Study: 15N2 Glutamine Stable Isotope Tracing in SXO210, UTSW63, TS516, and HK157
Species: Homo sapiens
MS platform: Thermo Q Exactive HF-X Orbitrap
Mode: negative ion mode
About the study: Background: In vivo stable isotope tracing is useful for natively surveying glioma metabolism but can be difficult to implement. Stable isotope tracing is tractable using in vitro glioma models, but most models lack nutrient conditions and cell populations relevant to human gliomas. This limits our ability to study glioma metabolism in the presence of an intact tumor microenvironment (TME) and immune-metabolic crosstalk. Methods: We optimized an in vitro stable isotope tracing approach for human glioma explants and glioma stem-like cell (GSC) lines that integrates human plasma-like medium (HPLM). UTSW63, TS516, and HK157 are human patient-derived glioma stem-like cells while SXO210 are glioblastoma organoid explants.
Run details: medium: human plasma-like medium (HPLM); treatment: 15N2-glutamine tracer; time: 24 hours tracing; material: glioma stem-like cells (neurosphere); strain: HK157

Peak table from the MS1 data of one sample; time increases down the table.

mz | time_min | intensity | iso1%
424.828 | 5.08 | 4.1e4 | -
166.054 | 5.10 | 7.3e5 | -
286.916 | 5.10 | 2.1e5 | -
180.952 | 5.10 | 9.4e4 | -
168.978 | 5.10 | 5.4e4 | -
222.937 | 5.10 | 5.0e4 | -
87.045 | 5.12 | 8.1e5 | -
115.040 | 5.12 | 3.6e5 | -
270.942 | 5.12 | 9.2e4 | -
248.057 | 5.12 | 7.8e4 | -
224.847 | 5.12 | 7.2e4 | -
236.861 | 5.12 | 6.3e4 | -
73.041 | 5.12 | 4.5e4 | -
220.887 | 5.14 | 2.3e5 | -
384.960 | 5.14 | 1.4e5 | -
229.042 | 5.14 | 1.1e5 | -
302.890 | 5.16 | 2.0e5 | -
239.113 | 5.16 | 8.6e4 | -
118.969 | 5.16 | 7.4e4 | -
114.980 | 5.18 | 4.3e4 | -
101.042 | 5.18 | 4.0e4 | -
109.004 | 5.20 | 6.4e5 | -
116.972 | 5.20 | 2.3e5 | -
384.986 | 5.22 | 1.0e5 | -
172.098 | 5.22 | 7.9e4 | -
136.045 | 5.22 | 4.5e4 | -
156.955 | 5.22 | 4.5e4 | -
112.040 | 5.24 | 7.3e4 | -
190.993 | 5.24 | 5.8e4 | -
286.104 | 5.24 | 4.6e4 | -
230.929 | 5.24 | 4.2e4 | -
169.011 | 5.26 | 8.9e4 | -
168.995 | 5.26 | 6.3e4 | -
206.967 | 5.26 | 6.1e4 | -
226.083 | 5.28 | 2.7e5 | 11
232.979 | 5.28 | 7.8e4 | -
440.859 | 5.28 | 4.7e4 | -
342.882 | 5.30 | 9.0e4 | -
132.946 | 5.34 | 5.0e4 | -
220.944 | 5.36 | 3.3e5 | -
204.970 | 5.36 | 2.5e5 | -
384.893 | 5.36 | 1.3e5 | -
229.055 | 5.36 | 6.8e4 | -
313.150 | 5.36 | 5.3e4 | -
374.920 | 5.36 | 5.0e4 | -
246.981 | 5.38 | 2.6e5 | -
400.867 | 5.38 | 8.6e4 | -
466.896 | 5.38 | 7.4e4 | -
358.857 | 5.38 | 6.0e4 | -
408.912 | 5.38 | 4.6e4 | -
101.080 | 5.38 | 4.3e4 | -
140.985 | 5.40 | 1.2e5 | -
368.919 | 5.40 | 1.1e5 | -
229.042 | 5.40 | 8.8e4 | -
163.061 | 5.40 | 5.7e4 | -
408.854 | 5.40 | 5.4e4 | -
390.894 | 5.40 | 4.8e4 | -
302.947 | 5.42 | 2.0e5 | -
450.922 | 5.42 | 5.5e4 | -
352.945 | 5.42 | 4.8e4 | -
286.973 | 5.43 | 1.0e5 | -
163.072 | 5.43 | 8.5e4 | -
223.093 | 5.43 | 5.8e4 | -
482.870 | 5.43 | 5.0e4 | -
131.071 | 5.43 | 4.2e4 | -
168.994 | 5.45 | 8.2e4 | -
140.986 | 5.47 | 1.6e5 | -
236.918 | 5.47 | 1.5e5 | -
178.051 | 5.49 | 3.0e5 | -
318.921 | 5.49 | 1.6e5 | -
222.030 | 5.49 | 1.1e5 | -
132.012 | 5.49 | 1.0e5 | -
318.864 | 5.49 | 9.0e4 | -
424.886 | 5.49 | 6.8e4 | -
265.023 | 5.49 | 6.8e4 | -
214.015 | 5.49 | 5.2e4 | -
246.074 | 5.51 | 5.5e5 | 11
181.009 | 5.51 | 2.7e5 | -
147.045 | 5.51 | 1.3e5 | -
368.013 | 5.51 | 6.4e4 | -
160.061 | 5.51 | 5.7e4 | -
133.050 | 5.51 | 5.3e4 | -
286.067 | 5.51 | 4.3e4 | -
249.049 | 5.53 | 2.6e5 | -
262.048 | 5.53 | 1.5e5 | 17
173.082 | 5.53 | 1.2e5 | -
75.009 | 5.53 | 1.2e5 | -
204.064 | 5.53 | 1.1e5 | -
351.132 | 5.53 | 5.7e4 | -
141.013 | 5.59 | 1.3e5 | -
125.002 | 5.59 | 1.3e5 | -
229.042 | 5.59 | 1.2e5 | -
168.993 | 5.59 | 1.2e5 | -
384.951 | 5.59 | 9.6e4 | -
229.054 | 5.59 | 9.5e4 | -
196.983 | 5.59 | 8.8e4 | -
384.985 | 5.59 | 7.9e4 | -
454.111 | 5.61 | 6.1e4 | -
267.073 | 5.63 | 4.5e5 | 11
141.047 | 5.63 | 1.6e5 | -
212.090 | 5.65 | 4.5e5 | 11
215.065 | 5.65 | 1.7e5 | -
169.031 | 5.65 | 1.2e5 | -
228.064 | 5.65 | 1.1e5 | 24
224.848 | 5.65 | 7.2e4 | -
170.080 | 5.65 | 6.8e4 | -
283.164 | 5.65 | 6.1e4 | -
188.046 | 5.65 | 5.9e4 | -
115.003 | 5.65 | 5.5e4 | -
349.076 | 5.65 | 5.0e4 | -
276.943 | 5.65 | 4.4e4 | -
266.089 | 5.67 | 2.4e5 | 13
168.986 | 5.67 | 8.6e4 | -
176.093 | 5.67 | 6.4e4 | -
156.955 | 5.67 | 4.1e4 | -
110.036 | 5.69 | 7.8e5 | -
72.993 | 5.69 | 7.4e5 | -
384.986 | 5.69 | 5.3e4 | -
172.958 | 5.71 | 7.4e5 | -
278.929 | 5.71 | 1.5e5 | -
289.101 | 5.71 | 1.2e5 | -
300.106 | 5.71 | 8.7e4 | -
322.088 | 5.71 | 4.1e4 | -
262.955 | 5.73 | 3.7e5 | -
344.958 | 5.73 | 2.0e5 | 12
328.984 | 5.73 | 1.4e5 | -
157.994 | 5.73 | 1.1e5 | -
498.902 | 5.73 | 4.2e4 | -
143.991 | 5.75 | 2.9e5 | -
442.935 | 5.75 | 7.5e4 | -
384.960 | 5.75 | 7.3e4 | -
416.898 | 5.75 | 5.0e4 | -
345.015 | 5.75 | 5.0e4 | -
458.909 | 5.75 | 4.1e4 | -
360.932 | 5.76 | 1.6e5 | -
243.080 | 5.76 | 9.5e4 | -
376.906 | 5.76 | 5.5e4 | -
119.011 | 5.76 | 4.9e4 | -
119.031 | 5.76 | 4.7e4 | -
166.018 | 5.78 | 2.6e5 | -
400.924 | 5.78 | 9.9e4 | -
426.961 | 5.78 | 7.3e4 | -
360.989 | 5.78 | 7.2e4 | -
482.928 | 5.78 | 5.3e4 | -
466.953 | 5.78 | 4.4e4 | -
162.940 | 5.80 | 7.1e5 | -
143.991 | 5.80 | 4.6e5 | -
130.051 | 5.80 | 3.7e5 | -
215.028 | 5.80 | 6.2e4 | -
126.905 | 5.80 | 5.4e4 | -
352.105 | 5.80 | 4.7e4 | -
88.040 | 5.82 | 1.4e5 | -
403.899 | 5.82 | 4.3e4 | -
331.959 | 5.84 | 7.6e4 | -
168.950 | 5.84 | 7.5e4 | -
223.919 | 5.84 | 5.7e4 | -
363.907 | 5.86 | 1.1e5 | -
289.948 | 5.86 | 4.6e4 | -
268.904 | 5.88 | 8.3e4 | -
284.878 | 5.88 | 8.1e4 | -
249.955 | 5.88 | 7.6e4 | -
186.958 | 5.88 | 6.7e4 | -
281.903 | 5.88 | 6.3e4 | -
204.000 | 5.88 | 6.1e4 | -
369.855 | 5.88 | 5.5e4 | -
334.933 | 5.88 | 5.0e4 | -
314.025 | 5.88 | 4.8e4 | -
433.846 | 5.88 | 4.8e4 | -
209.949 | 5.90 | 2.6e5 | -
231.943 | 5.90 | 8.8e4 | -
147.963 | 5.90 | 8.6e4 | -
164.938 | 5.90 | 7.0e4 | -
219.977 | 5.90 | 6.9e4 | -
130.992 | 5.90 | 5.7e4 | -
448.884 | 5.90 | 5.4e4 | -
203.023 | 5.90 | 5.4e4 | -
384.957 | 5.90 | 5.1e4 | -
366.938 | 5.90 | 4.9e4 | -
273.076 | 5.90 | 4.8e4 | -
225.926 | 5.90 | 4.7e4 | -
157.027 | 5.90 | 4.4e4 | -
353.881 | 5.90 | 4.3e4 | -
101.981 | 5.92 | 1.3e5 | -
159.965 | 5.92 | 9.9e4 | -
366.881 | 5.92 | 8.5e4 | -
350.907 | 5.92 | 8.3e4 | -
305.922 | 5.92 | 7.4e4 | -
183.984 | 5.92 | 5.6e4 | -
265.929 | 5.94 | 1.4e5 | -
157.970 | 5.94 | 8.7e4 | -
103.040 | 5.96 | 4.3e5 | -
347.932 | 5.96 | 1.3e5 | -
321.896 | 5.96 | 7.2e4 | -
203.023 | 5.96 | 6.1e4 | -
156.963 | 5.96 | 4.4e4 | -
445.909 | 5.96 | 4.0e4 | -
168.994 | 5.98 | 5.3e4 | -
384.988 | 5.98 | 4.8e4 | -
72.993 | 6.00 | 7.0e5 | -
368.976 | 6.00 | 5.6e4 | -
242.034 | 6.00 | 4.4e4 | -
140.986 | 6.02 | 1.9e5 | -
286.916 | 6.02 | 8.9e4 | -
482.870 | 6.02 | 5.4e4 | -
248.057 | 6.02 | 5.1e4 | -
450.922 | 6.02 | 4.4e4 | -
424.886 | 6.02 | 4.2e4 | -
220.944 | 6.04 | 2.6e5 | -
368.919 | 6.04 | 7.5e4 | -
302.947 | 6.06 | 1.7e5 | -
302.890 | 6.06 | 1.0e5 | -
220.887 | 6.06 | 1.0e5 | -
242.078 | 6.06 | 7.9e4 | -
352.945 | 6.06 | 4.3e4 | -
110.036 | 6.08 | 7.6e5 | -
89.040 | 6.10 | 3.4e5 | -
285.085 | 6.10 | 1.3e5 | -
89.019 | 6.10 | 9.5e4 | -
323.041 | 6.10 | 8.1e4 | -
307.067 | 6.10 | 7.0e4 | -
116.050 | 6.10 | 6.1e4 | -
352.105 | 6.10 | 4.5e4 | -
288.060 | 6.10 | 4.2e4 | -
89.029 | 6.12 | 1.7e5 | -
168.949 | 6.12 | 9.9e4 | -
241.038 | 6.12 | 7.9e4 | -
301.059 | 6.12 | 7.4e4 | -
564.873 | 6.12 | 4.8e4 | -
125.025 | 6.12 | 4.7e4 | -
156.998 | 6.12 | 4.4e4 | -
548.957 | 6.12 | 4.0e4 | -
160.061 | 6.14 | 2.1e5 | -
225.064 | 6.14 | 1.4e5 | -
224.848 | 6.14 | 1.1e5 | -
292.965 | 6.14 | 8.8e4 | -
168.985 | 6.14 | 8.4e4 | -
315.096 | 6.14 | 7.7e4 | -
270.975 | 6.14 | 6.8e4 | -
253.030 | 6.14 | 6.5e4 | -
189.057 | 6.14 | 6.0e4 | -
151.026 | 6.14 | 5.7e4 | -
117.055 | 6.14 | 5.3e4 | -
173.006 | 6.14 | 5.2e4 | -
189.976 | 6.14 | 4.7e4 | -
314.947 | 6.14 | 4.5e4 | -
283.041 | 6.14 | 4.1e4 | -
87.009 | 6.16 | 4.7e5 | -
217.012 | 6.16 | 3.0e5 | -
174.002 | 6.16 | 2.6e5 | -
129.017 | 6.16 | 2.2e5 | -
115.021 | 6.16 | 2.0e5 | -
290.986 | 6.16 | 1.3e5 | -
275.012 | 6.16 | 1.1e5 | -
208.983 | 6.16 | 9.8e4 | -
224.846 | 6.16 | 9.5e4 | -
320.997 | 6.16 | 9.4e4 | -
71.014 | 6.16 | 9.2e4 | -
226.994 | 6.16 | 9.1e4 | -
146.983 | 6.16 | 8.6e4 | -
374.968 | 6.16 | 7.6e4 | -
133.031 | 6.16 | 7.6e4 | -
288.986 | 6.16 | 6.4e4 | -
277.024 | 6.16 | 5.8e4 | -
329.017 | 6.16 | 5.1e4 | -
269.004 | 6.16 | 4.7e4 | -
308.997 | 6.16 | 4.5e4 | -
293.023 | 6.16 | 4.4e4 | -
112.040 | 6.16 | 4.3e4 | -
336.971 | 6.16 | 4.0e4 | -
148.043 | 6.18 | 4.2e5 | -
211.020 | 6.18 | 1.5e5 | -
230.046 | 6.18 | 1.4e5 | -
247.013 | 6.18 | 1.2e5 | -
233.021 | 6.18 | 1.1e5 | -
193.009 | 6.18 | 9.7e4 | -
241.030 | 6.18 | 8.4e4 | -
157.011 | 6.18 | 8.0e4 | -
231.036 | 6.18 | 7.1e4 | -
403.000 | 6.18 | 6.1e4 | -
372.989 | 6.18 | 5.6e4 | -
308.939 | 6.18 | 5.5e4 | -
192.998 | 6.18 | 5.3e4 | -
357.015 | 6.18 | 4.8e4 | -
330.921 | 6.18 | 4.6e4 | -
313.039 | 6.18 | 4.3e4 | -
390.942 | 6.19 | 5.5e4 | -
306.960 | 6.19 | 4.6e4 | -
141.047 | 6.21 | 1.6e5 | -
400.924 | 6.21 | 1.0e5 | -
498.901 | 6.21 | 5.9e4 | -
564.931 | 6.21 | 4.9e4 | -
482.928 | 6.23 | 8.2e4 | -
466.896 | 6.23 | 7.2e4 | -
172.958 | 6.25 | 7.6e5 | -
286.973 | 6.25 | 9.8e4 | -
400.867 | 6.25 | 5.8e4 | -
201.025 | 6.27 | 6.3e5 | 6
246.981 | 6.27 | 2.9e5 | -
344.958 | 6.27 | 2.4e5 | -
318.921 | 6.27 | 1.7e5 | -
238.994 | 6.27 | 9.9e4 | -
384.951 | 6.27 | 9.1e4 | -
384.893 | 6.27 | 8.8e4 | -
146.046 | 6.27 | 8.5e4 | -
204.913 | 6.29 | 1.0e5 | -
466.953 | 6.29 | 5.4e4 | -
458.909 | 6.29 | 5.4e4 | -
228.985 | 6.29 | 4.2e4 | -
262.955 | 6.31 | 4.2e5 | 8
141.048 | 6.31 | 1.9e5 | -
140.986 | 6.31 | 1.8e5 | -
236.918 | 6.31 | 1.5e5 | -
426.961 | 6.31 | 1.4e5 | -
410.987 | 6.31 | 8.3e4 | -
376.906 | 6.31 | 7.6e4 | -
508.964 | 6.31 | 5.9e4 | -
360.932 | 6.33 | 1.7e5 | 13
278.929 | 6.33 | 1.7e5 | -
263.012 | 6.33 | 1.2e5 | -
442.935 | 6.33 | 1.1e5 | -
345.015 | 6.33 | 1.0e5 | -
278.986 | 6.33 | 9.0e4 | -
122.022 | 6.33 | 7.6e4 | -
540.912 | 6.33 | 5.2e4 | -
458.966 | 6.33 | 4.3e4 | -
396.983 | 6.33 | 4.1e4 | -
442.992 | 6.33 | 4.1e4 | -
128.010 | 6.35 | 3.6e5 | -
307.112 | 6.35 | 2.4e5 | 21
328.984 | 6.35 | 1.6e5 | -
299.006 | 6.35 | 1.1e5 | -
203.023 | 6.35 | 1.1e5 | -
138.987 | 6.35 | 9.9e4 | -
376.963 | 6.35 | 7.0e4 | -
334.895 | 6.35 | 6.0e4 | -
318.864 | 6.35 | 5.3e4 | -
229.134 | 6.37 | 8.6e4 | -
256.995 | 6.37 | 4.5e4 | -
74.025 | 6.39 | 2.1e5 | -
198.038 | 6.39 | 2.0e5 | -
201.013 | 6.39 | 1.5e5 | -
152.002 | 6.39 | 6.3e4 | -
365.031 | 6.39 | 5.6e4 | -
220.020 | 6.39 | 4.5e4 | -
237.091 | 6.41 | 6.3e5 | -
158.989 | 6.41 | 2.0e5 | -
173.056 | 6.41 | 8.3e4 | -
140.985 | 6.43 | 2.0e5 | -
384.830 | 6.43 | 5.9e4 | -
156.955 | 6.43 | 4.4e4 | -
282.084 | 6.47 | 1.2e5 | -
265.080 | 6.47 | 6.4e4 | -
232.020 | 6.47 | 5.1e4 | -
374.136 | 6.49 | 8.7e4 | -
317.997 | 6.49 | 8.1e4 | -
416.032 | 6.49 | 7.5e4 | -
415.974 | 6.49 | 7.4e4 | -
294.036 | 6.49 | 5.5e4 | -
302.023 | 6.49 | 4.7e4 | -
155.010 | 6.51 | 5.3e5 | -
111.020 | 6.51 | 5.2e5 | -
196.072 | 6.51 | 4.3e5 | 15
251.101 | 6.51 | 4.1e5 | 11
212.033 | 6.51 | 3.2e5 | -
272.045 | 6.51 | 1.4e5 | -
400.000 | 6.51 | 8.3e4 | -
236.051 | 6.51 | 8.2e4 | -
278.062 | 6.51 | 8.1e4 | -
267.075 | 6.51 | 7.2e4 | -
354.048 | 6.51 | 6.0e4 | -
333.971 | 6.51 | 5.8e4 | -
338.071 | 6.51 | 5.8e4 | -
360.065 | 6.51 | 5.2e4 | -
384.026 | 6.51 | 4.1e4 | -
436.050 | 6.51 | 4.0e4 | -
199.033 | 6.53 | 3.7e5 | 5
256.067 | 6.53 | 1.4e5 | -
172.014 | 6.53 | 1.2e5 | -
154.048 | 6.53 | 1.1e5 | -
217.083 | 6.53 | 6.6e4 | -
215.007 | 6.53 | 5.1e4 | -
115.053 | 6.53 | 5.0e4 | -
174.011 | 6.53 | 4.9e4 | -
210.044 | 6.53 | 4.7e4 | -
182.043 | 6.55 | 1.0e5 | -
202.987 | 6.55 | 7.0e4 | -
176.056 | 6.55 | 6.7e4 | -
318.054 | 6.55 | 5.9e4 | -
482.003 | 6.55 | 4.7e4 | -
116.094 | 6.55 | 4.7e4 | -
102.019 | 6.56 | 2.9e5 | -
142.975 | 6.56 | 2.9e5 | -
146.046 | 6.56 | 1.8e5 | -
105.019 | 6.56 | 9.4e4 | -
224.846 | 6.56 | 7.0e4 | -
138.019 | 6.56 | 5.2e4 | -
187.010 | 6.56 | 4.3e4 | -
210.038 | 6.58 | 1.6e5 | -
119.059 | 6.58 | 6.1e4 | -
347.932 | 6.58 | 4.9e4 | -
